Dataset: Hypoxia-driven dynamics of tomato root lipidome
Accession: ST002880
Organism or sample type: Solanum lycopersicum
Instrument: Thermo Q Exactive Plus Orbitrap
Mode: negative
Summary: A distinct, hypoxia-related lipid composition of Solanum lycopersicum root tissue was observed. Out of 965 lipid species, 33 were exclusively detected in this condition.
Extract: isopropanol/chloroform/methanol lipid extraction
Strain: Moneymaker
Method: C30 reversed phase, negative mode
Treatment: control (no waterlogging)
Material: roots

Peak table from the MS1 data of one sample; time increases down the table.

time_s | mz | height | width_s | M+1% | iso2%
225 | 362.8756 | 6.4e4 | 94 | - | -
227 | 213.9182 | 1.1e5 | 36 | - | -
227 | 116.8868 | 7.6e4 | 36 | - | -
227 | 195.9237 | 5.5e4 | 71 | - | -
228 | 225.8969 | 5.3e4 | 43 | - | -
231 | 200.8511 | 1.8e5 | 197 | - | -
231 | 132.9267 | 5.3e4 | 98 | - | -
233 | 150.9900 | 7.8e4 | 48 | - | -
233 | 201.8489 | 6.8e4 | 59 | - | -
235 | 201.8584 | 3.1e5 | 195 | - | -
235 | 417.8759 | 2.1e5 | 111 | - | -
235 | 115.9152 | 1.7e5 | 30 | - | -
235 | 148.9380 | 1.6e5 | 223 | - | -
235 | 260.8991 | 1.3e5 | 95 | - | -
235 | 335.9123 | 7.1e4 | 59 | - | -
235 | 193.9309 | 6.7e4 | 14 | - | -
236 | 244.8485 | 1.7e5 | 84 | - | -
236 | 198.8638 | 1.6e5 | 84 | - | -
236 | 537.3283 | 1.5e5 | 16 | - | -
236 | 144.8669 | 8.9e4 | 30 | - | -
236 | 228.8534 | 8.1e4 | 75 | - | -
236 | 116.9677 | 7.8e4 | 86 | - | -
238 | 256.9064 | 2.4e5 | 141 | - | -
238 | 234.8197 | 1.2e5 | 14 | - | -
238 | 214.8589 | 9.8e4 | 24 | - | -
238 | 146.9302 | 9.7e4 | 169 | - | -
238 | 261.1345 | 8.8e4 | 8 | - | -
238 | 214.9088 | 8.2e4 | 49 | - | -
238 | 112.9802 | 6.9e4 | 25 | - | -
238 | 247.1187 | 6.5e4 | 6 | - | -
239 | 197.8073 | 4.2e5 | 8 | - | -
239 | 195.8102 | 4.0e5 | 5 | - | -
239 | 199.8044 | 2.7e5 | 11 | - | -
239 | 207.8362 | 1.8e5 | 10 | - | -
239 | 319.8173 | 1.7e5 | 6 | - | -
239 | 321.8142 | 1.6e5 | 5 | - | -
239 | 205.8391 | 1.4e5 | 10 | - | -
239 | 144.9165 | 1.2e5 | 22 | - | -
239 | 165.8364 | 7.6e4 | 10 | - | -
239 | 150.8885 | 7.1e4 | 33 | - | -
239 | 371.8859 | 5.3e4 | 24 | - | -
241 | 106.9171 | 1.0e5 | 307 | - | -
241 | 218.8523 | 5.7e4 | 51 | - | -
241 | 242.9056 | 5.7e4 | 22 | - | -
242 | 115.9236 | 1.7e5 | 328 | - | -
242 | 197.8559 | 9.9e4 | 98 | - | -
242 | 228.9055 | 6.7e4 | 43 | - | -
244 | 115.8796 | 1.6e5 | 32 | - | -
244 | 115.9249 | 8.3e4 | 148 | - | -
244 | 144.9302 | 5.1e4 | 33 | - | -
247 | 130.9277 | 4.1e5 | 32 | - | -
247 | 112.9978 | 8.1e4 | 24 | - | -
247 | 434.3124 | 5.5e4 | 25 | - | -
249 | 117.9239 | 2.1e5 | 27 | - | -
249 | 193.9309 | 8.6e4 | 40 | - | -
250 | 144.9166 | 1.2e5 | 48 | - | -
250 | 144.9796 | 1.0e5 | 60 | - | -
250 | 233.1908 | 6.3e4 | 16 | - | -
252 | 112.9460 | 7.2e4 | 30 | - | -
252 | 158.9106 | 5.0e4 | 9 | - | -
254 | 112.9978 | 5.8e4 | 18 | - | -
255 | 100.9246 | 4.7e5 | 29 | - | -
255 | 115.9153 | 1.7e5 | 38 | - | -
255 | 835.4337 | 1.6e5 | 17 | 41 | -
255 | 418.8764 | 7.9e4 | 116 | - | -
258 | 422.1405 | 2.3e5 | 21 | 30 | -
258 | 116.9237 | 1.2e5 | 38 | - | -
258 | 144.9174 | 1.1e5 | 18 | - | -
258 | 538.3154 | 6.9e4 | 14 | - | -
258 | 158.9675 | 5.4e4 | 27 | - | -
260 | 377.1428 | 1.9e5 | 21 | - | -
260 | 193.0376 | 7.4e4 | 132 | - | -
265 | 112.9801 | 8.6e4 | 37 | - | -
266 | 195.8102 | 8.6e4 | 5 | - | -
266 | 321.8143 | 6.0e4 | 6 | - | -
268 | 100.9245 | 4.9e5 | 21 | - | -
271 | 117.9238 | 2.0e5 | 21 | - | -
271 | 123.0075 | 5.4e4 | 137 | - | -
273 | 291.1605 | 5.2e4 | 86 | - | -
274 | 130.9277 | 3.9e5 | 16 | - | -
274 | 274.8960 | 8.3e4 | 76 | - | -
274 | 176.9125 | 7.1e4 | 13 | - | -
276 | 471.3805 | 4.1e5 | 25 | 29 | -
276 | 737.3970 | 3.4e5 | 21 | 53 | 16
276 | 115.9155 | 1.7e5 | 40 | - | -
276 | 800.6214 | 7.0e4 | 14 | - | -
277 | 372.1247 | 2.7e5 | 21 | 21 | -
279 | 327.1271 | 2.2e5 | 21 | 16 | -
279 | 116.9237 | 1.1e5 | 65 | - | -
279 | 551.3439 | 6.6e4 | 9 | - | -
281 | 642.6361 | 5.1e4 | 14 | - | -
282 | 115.9604 | 1.5e5 | 14 | - | -
282 | 640.6380 | 5.8e4 | 14 | - | -
284 | 144.9165 | 1.1e5 | 33 | - | -
284 | 228.9055 | 5.7e4 | 30 | - | -
284 | 159.0405 | 5.4e4 | 29 | - | -
285 | 144.9283 | 1.2e5 | 178 | - | -
285 | 193.9310 | 7.0e4 | 21 | - | -
288 | 849.4490 | 5.1e4 | 22 | - | -
290 | 100.9245 | 4.2e5 | 14 | - | -
